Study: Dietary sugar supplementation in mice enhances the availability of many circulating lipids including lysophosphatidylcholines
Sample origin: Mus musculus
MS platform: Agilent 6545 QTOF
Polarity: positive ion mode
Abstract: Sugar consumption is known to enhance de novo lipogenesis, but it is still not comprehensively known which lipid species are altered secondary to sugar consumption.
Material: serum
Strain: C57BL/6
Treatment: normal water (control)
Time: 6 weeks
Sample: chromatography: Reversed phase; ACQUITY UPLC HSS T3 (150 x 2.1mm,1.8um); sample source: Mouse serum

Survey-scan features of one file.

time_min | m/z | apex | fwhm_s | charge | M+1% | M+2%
23.25 | 738.6 | 1.5e3 | 10 | 1 | 64 | -
23.25 | 743.6 | 5.6e2 | 4 | 1 | 59 | -
23.25 | 889.7 | 4.1e2 | 3 | - | - | -
23.27 | 808.7 | 5.6e2 | 9 | 1 | 51 | -
23.27 | 832.7 | 3.9e2 | 5 | - | - | -
23.27 | 768.7 | 3.3e2 | 6 | - | - | -
23.28 | 995.8 | 5.5e2 | 10 | - | - | -
23.30 | 943.7 | 9.0e2 | 7 | - | - | -
23.30 | 370.4 | 3.6e2 | 8 | - | - | -
23.31 | 979.8 | 7.4e2 | 8 | - | - | -
23.32 | 794.7 | 7.3e2 | 7 | 1 | 65 | -
23.32 | 986.7 | 5.9e2 | 7 | 1 | 84 | -
23.32 | 1012.7 | 5.3e2 | 6 | 1 | 56 | -
23.32 | 959.7 | 4.5e2 | 5 | - | - | -
23.32 | 985.7 | 4.5e2 | 6 | - | - | -
23.32 | 1068.9 | 3.4e2 | 2 | - | - | -
23.32 | 487.4 | 3.1e2 | 5 | - | - | -
23.32 | 963.8 | 3.1e2 | 15 | - | - | -
23.33 | 952.8 | 9.4e2 | 7 | - | - | -
23.33 | 944.7 | 7.7e2 | 7 | - | - | -
23.33 | 955.8 | 7.5e2 | 3 | - | - | -
23.33 | 969.7 | 4.5e2 | 18 | 1 | 84 | -
23.33 | 529.5 | 3.3e2 | 6 | - | - | -
23.34 | 849.7 | 9.6e2 | 2 | - | - | -
23.34 | 938.8 | 5.1e2 | 5 | 1 | 66 | -
23.34 | 964.8 | 3.7e2 | 7 | - | - | -
23.34 | 864.8 | 3.4e2 | 5 | - | - | -
23.34 | 1021.9 | 2.8e2 | 3 | - | - | -
23.35 | 998.8 | 1.8e3 | 7 | 1 | 77 | -
23.35 | 917.7 | 1.1e3 | 6 | - | - | -
23.35 | 825.7 | 5.8e2 | 5 | 1 | 67 | -
23.35 | 704.5 | 3.7e2 | 13 | - | - | -
23.36 | 904.8 | 1.1e3 | 5 | - | - | -
23.36 | 960.8 | 4.6e2 | 8 | 1 | 88 | -
23.36 | 903.8 | 4.6e2 | 5 | - | - | -
23.36 | 478.4 | 3.5e2 | 3 | - | - | -
23.37 | 283.3 | 7.9e2 | 10 | - | - | -
23.37 | 867.7 | 5.4e2 | 3 | - | - | -
23.37 | 1025.8 | 2.8e2 | 4 | - | - | -
23.38 | 920.8 | 8.6e2 | 4 | - | - | -
